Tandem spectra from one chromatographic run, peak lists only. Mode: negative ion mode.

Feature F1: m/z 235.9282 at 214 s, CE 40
96.022 (309) / 115.004 (890) / 120.997 (999) / 132.991 (493) / 152.998 (518) / 192.944 (312)

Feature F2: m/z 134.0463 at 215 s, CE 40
62.356 (859) / 79.851 (501) / 134.047 (999)

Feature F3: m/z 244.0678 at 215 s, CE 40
83.923 (152) / 92.101 (124) / 111.846 (138) / 130.087 (147) / 216.075 (868) / 216.102 (999) / 237.043 (169) / 244.072 (456)

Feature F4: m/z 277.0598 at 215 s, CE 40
50.912 (121) / 61.322 (135) / 64.877 (143) / 66.832 (156) / 187.027 (252) / 217.758 (999)

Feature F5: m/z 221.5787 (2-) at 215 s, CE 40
53.132 (145) / 59.013 (170) / 64.743 (146) / 71.727 (140) / 92.995 (170) / 113.001 (151) / 115.609 (147) / 158.985 (166)
161.047 (196) / 162.360 (143) / 174.921 (583) / 182.236 (169) / 192.929 (999) / 200.040 (156) / 202.917 (154) / 210.039 (165)
218.057 (148) / 232.978 (156) / 264.875 (147)

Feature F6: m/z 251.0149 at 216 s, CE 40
59.013 (253) / 121.027 (339) / 177.924 (170) / 183.027 (807) / 194.928 (218) / 200.193 (158) / 205.012 (169) / 215.775 (999)
215.801 (431) / 215.818 (150) / 251.016 (242)

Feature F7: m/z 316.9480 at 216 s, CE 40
112.985 (999) / 226.064 (203) / 300.985 (280)

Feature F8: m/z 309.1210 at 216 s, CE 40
57.944 (228) / 146.082 (506) / 159.106 (267) / 163.844 (239) / 215.894 (346) / 215.912 (395) / 300.991 (451) / 309.120 (999)

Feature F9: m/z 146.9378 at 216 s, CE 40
51.324 (585) / 62.414 (999) / 74.989 (672) / 112.447 (739)

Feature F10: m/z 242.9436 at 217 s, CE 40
65.073 (32) / 118.966 (120) / 146.960 (677) / 149.110 (30) / 174.955 (999) / 183.029 (36) / 215.991 (283) / 216.016 (64)

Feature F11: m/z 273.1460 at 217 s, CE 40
66.272 (162) / 66.564 (187) / 68.201 (143) / 94.703 (199) / 112.808 (168) / 194.557 (179) / 219.711 (999) / 242.111 (185)

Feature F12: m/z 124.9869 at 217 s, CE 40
75.384 (999) / 92.870 (972) / 106.222 (858) / 110.336 (846) / 116.035 (888)

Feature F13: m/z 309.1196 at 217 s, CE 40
59.013 (306) / 89.024 (311) / 138.114 (246) / 143.920 (221) / 146.083 (546) / 168.177 (237) / 215.898 (263) / 215.941 (296)
217.122 (297) / 291.100 (242) / 309.121 (999)

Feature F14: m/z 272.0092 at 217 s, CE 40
52.172 (186) / 54.480 (208) / 62.385 (398) / 62.388 (207) / 98.457 (258) / 216.463 (976) / 216.490 (999) / 226.006 (819)
244.262 (224)

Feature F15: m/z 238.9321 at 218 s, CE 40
63.045 (166) / 102.957 (493) / 168.088 (199) / 210.898 (578) / 215.987 (787) / 216.014 (999)

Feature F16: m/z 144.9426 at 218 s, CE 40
62.380 (999) / 70.257 (734) / 87.667 (732) / 91.759 (754) / 134.984 (747)

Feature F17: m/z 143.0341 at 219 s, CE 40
85.870 (848) / 86.096 (852) / 91.862 (759) / 117.105 (999)

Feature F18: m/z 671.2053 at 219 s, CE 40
133.027 (356) / 137.055 (369) / 300.991 (999) / 416.422 (345) / 473.535 (403)

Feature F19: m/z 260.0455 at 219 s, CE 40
52.935 (75) / 67.979 (71) / 102.948 (80) / 130.088 (277) / 150.928 (81) / 214.206 (999) / 214.232 (269) / 221.845 (79)
230.037 (119) / 232.051 (98) / 260.046 (613)

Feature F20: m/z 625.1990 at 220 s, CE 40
83.991 (322) / 159.154 (350) / 300.966 (506) / 301.002 (999) / 349.081 (400) / 411.464 (437) / 573.279 (405)

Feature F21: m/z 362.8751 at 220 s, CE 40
59.013 (241) / 99.926 (204) / 128.098 (178) / 254.987 (179) / 266.734 (195) / 295.103 (893) / 300.977 (999)

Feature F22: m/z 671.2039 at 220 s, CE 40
60.966 (299) / 69.037 (330) / 78.474 (420) / 125.198 (365) / 221.600 (999) / 221.623 (598) / 301.010 (418)

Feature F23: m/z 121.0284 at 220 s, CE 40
51.162 (63) / 62.400 (97) / 70.422 (55) / 79.836 (64) / 98.251 (64) / 121.028 (999)

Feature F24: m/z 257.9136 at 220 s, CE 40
181.899 (182) / 183.915 (319) / 211.953 (141) / 215.174 (590) / 215.200 (999) / 221.845 (407)

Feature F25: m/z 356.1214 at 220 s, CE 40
89.024 (999) / 215.144 (348) / 215.160 (413) / 215.207 (484)

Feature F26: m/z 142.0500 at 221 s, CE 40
60.722 (699) / 62.387 (999) / 70.669 (844) / 103.779 (838) / 139.379 (748)

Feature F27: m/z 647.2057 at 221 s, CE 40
76.085 (704) / 137.864 (659) / 159.142 (934) / 181.026 (781) / 300.981 (999) / 301.013 (812) / 308.844 (787) / 314.153 (696)
435.083 (872)

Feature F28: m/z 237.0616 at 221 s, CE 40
103.920 (150) / 132.991 (180) / 152.997 (200) / 217.888 (999)

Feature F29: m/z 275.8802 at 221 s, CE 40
83.924 (89) / 102.949 (255) / 103.920 (180) / 181.899 (196) / 186.022 (999) / 192.152 (93) / 204.036 (139) / 229.876 (150)
230.015 (291) / 232.030 (150) / 248.023 (741)

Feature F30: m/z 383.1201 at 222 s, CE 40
57.012 (195) / 119.109 (184) / 220.118 (999) / 300.993 (349)

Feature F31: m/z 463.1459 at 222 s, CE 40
53.004 (73) / 71.013 (103) / 119.070 (105) / 149.951 (78) / 182.033 (85) / 215.105 (999) / 300.998 (249) / 356.846 (92)

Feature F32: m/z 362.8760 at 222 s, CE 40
53.978 (244) / 59.013 (301) / 143.832 (281) / 144.009 (263) / 215.055 (276) / 215.067 (271) / 215.120 (498) / 262.736 (264)
295.108 (999)

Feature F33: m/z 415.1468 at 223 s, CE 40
69.062 (695) / 73.105 (795) / 202.770 (894) / 300.999 (999)

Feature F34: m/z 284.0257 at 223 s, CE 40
61.968 (220) / 114.952 (505) / 142.947 (344) / 210.027 (261) / 216.823 (926) / 216.850 (957) / 227.054 (248) / 231.153 (225)
232.227 (259) / 256.035 (999)

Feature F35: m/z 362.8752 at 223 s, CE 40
50.077 (178) / 158.980 (195) / 295.108 (554) / 300.995 (999)

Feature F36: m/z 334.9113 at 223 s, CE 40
54.608 (402) / 57.412 (470) / 59.174 (426) / 76.776 (457) / 106.242 (480) / 198.939 (564) / 215.484 (683) / 221.593 (912)
221.616 (999) / 300.990 (733) / 311.384 (468)

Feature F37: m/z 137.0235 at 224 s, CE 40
63.238 (869) / 64.911 (836) / 68.530 (926) / 70.615 (919) / 94.561 (999) / 107.114 (876) / 111.350 (798) / 128.406 (826)

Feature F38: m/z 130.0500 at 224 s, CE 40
54.932 (797) / 62.350 (999) / 68.871 (875) / 98.070 (845)

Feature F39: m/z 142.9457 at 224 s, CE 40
50.292 (476) / 54.302 (487) / 56.005 (486) / 62.394 (999) / 67.650 (558) / 85.928 (556)

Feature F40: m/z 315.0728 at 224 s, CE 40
108.021 (999) / 109.029 (445) / 152.012 (837) / 156.115 (413) / 178.037 (461) / 300.981 (696)

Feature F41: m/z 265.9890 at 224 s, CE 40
122.895 (95) / 123.903 (94) / 130.088 (106) / 133.016 (295) / 134.048 (370) / 150.041 (999) / 219.845 (508) / 219.984 (112)
237.996 (232)

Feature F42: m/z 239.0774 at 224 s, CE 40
63.952 (279) / 102.957 (999) / 103.075 (338) / 114.998 (266) / 138.059 (291) / 210.895 (728) / 235.209 (348)

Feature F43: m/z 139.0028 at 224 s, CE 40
50.915 (772) / 53.915 (894) / 56.918 (698) / 61.050 (740) / 72.958 (721) / 73.018 (707) / 85.020 (999) / 88.016 (760)
97.892 (819) / 115.001 (737) / 117.085 (878) / 136.118 (832)

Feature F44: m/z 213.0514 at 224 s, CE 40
87.008 (750) / 95.969 (325) / 111.020 (907) / 114.055 (618) / 144.992 (347) / 150.916 (383) / 213.054 (999)

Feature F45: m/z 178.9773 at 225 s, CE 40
59.013 (37) / 71.013 (37) / 87.008 (21) / 89.024 (38) / 90.997 (421) / 92.995 (42) / 108.021 (20) / 122.959 (31)
134.987 (999) / 136.017 (23) / 150.953 (84) / 161.047 (29) / 178.979 (374)

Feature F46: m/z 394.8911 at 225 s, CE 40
102.948 (675) / 111.131 (408) / 136.074 (331) / 146.939 (999) / 190.930 (769) / 215.253 (556) / 300.984 (893) / 301.017 (322)
302.317 (330)

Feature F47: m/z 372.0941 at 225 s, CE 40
122.025 (695) / 144.149 (599) / 214.962 (999) / 215.002 (528) / 215.057 (530)

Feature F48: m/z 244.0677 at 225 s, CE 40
141.872 (361) / 159.061 (355) / 175.961 (445) / 216.075 (999) / 244.070 (739)

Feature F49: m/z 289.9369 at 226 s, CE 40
57.606 (134) / 62.375 (205) / 75.308 (118) / 78.764 (120) / 92.173 (135) / 177.400 (162) / 217.764 (999) / 261.891 (214)

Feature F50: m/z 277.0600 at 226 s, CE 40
76.039 (192) / 92.043 (214) / 187.025 (318) / 194.908 (222) / 203.168 (248) / 217.937 (499) / 217.963 (999) / 266.018 (217)

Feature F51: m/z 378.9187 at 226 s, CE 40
146.961 (241) / 147.104 (131) / 174.958 (541) / 215.028 (552) / 215.055 (999) / 301.006 (305) / 345.191 (133)

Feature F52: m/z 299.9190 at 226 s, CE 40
64.032 (779) / 67.013 (777) / 68.051 (778) / 129.830 (812) / 142.064 (836) / 187.943 (999) / 192.217 (804) / 231.935 (956)

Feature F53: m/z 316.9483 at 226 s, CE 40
111.062 (133) / 112.984 (999) / 175.154 (130) / 280.087 (163) / 300.971 (161) / 301.003 (227)

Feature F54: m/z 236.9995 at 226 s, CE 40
115.091 (954) / 132.990 (999) / 172.987 (946)

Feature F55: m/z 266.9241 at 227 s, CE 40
69.955 (98) / 135.030 (999) / 151.026 (147) / 198.937 (121)

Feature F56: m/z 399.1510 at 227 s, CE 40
71.013 (546) / 101.024 (563) / 107.112 (448) / 159.065 (409) / 237.101 (999) / 300.925 (529) / 300.994 (468) / 322.078 (513)
391.324 (448)

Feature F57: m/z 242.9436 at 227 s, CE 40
98.981 (27) / 118.966 (135) / 146.960 (715) / 159.004 (31) / 174.955 (999) / 208.800 (31) / 219.983 (29)

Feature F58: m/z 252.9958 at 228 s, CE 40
119.011 (379) / 125.003 (230) / 163.003 (680) / 174.083 (239) / 197.153 (250) / 206.990 (999) / 225.005 (409)

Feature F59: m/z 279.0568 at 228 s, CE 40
53.034 (115) / 66.932 (90) / 67.925 (110) / 71.013 (92) / 87.004 (120) / 99.099 (88) / 107.962 (91) / 215.967 (999)
225.215 (110)

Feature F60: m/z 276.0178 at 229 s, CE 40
71.073 (72) / 102.949 (296) / 103.920 (132) / 125.902 (75) / 128.072 (110) / 130.087 (104) / 181.898 (155) / 186.021 (999)
204.034 (152) / 215.910 (457) / 215.936 (250) / 229.875 (78) / 230.014 (146) / 232.031 (159) / 248.023 (821)

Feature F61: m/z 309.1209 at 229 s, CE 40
93.017 (154) / 111.124 (179) / 146.083 (243) / 162.895 (159) / 216.925 (221) / 217.122 (181) / 300.982 (999)

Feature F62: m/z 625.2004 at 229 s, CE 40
54.925 (711) / 88.090 (810) / 113.039 (777) / 159.967 (818) / 194.885 (886) / 301.029 (986) / 418.230 (999)

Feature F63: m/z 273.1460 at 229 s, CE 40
137.179 (118) / 163.852 (121) / 215.979 (278) / 216.005 (999)

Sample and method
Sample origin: Triticum aestivum
Acquired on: Thermo Q Exactive HF-X Orbitrap
Preparation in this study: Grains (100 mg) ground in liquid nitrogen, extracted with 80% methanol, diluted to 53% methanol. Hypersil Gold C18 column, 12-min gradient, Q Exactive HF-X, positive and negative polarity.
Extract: 80% methanol
Material: grain
Strain: Zhengmai 7698
Method: negative polarity, C18
Sample: cultivar: ZM7698
Project: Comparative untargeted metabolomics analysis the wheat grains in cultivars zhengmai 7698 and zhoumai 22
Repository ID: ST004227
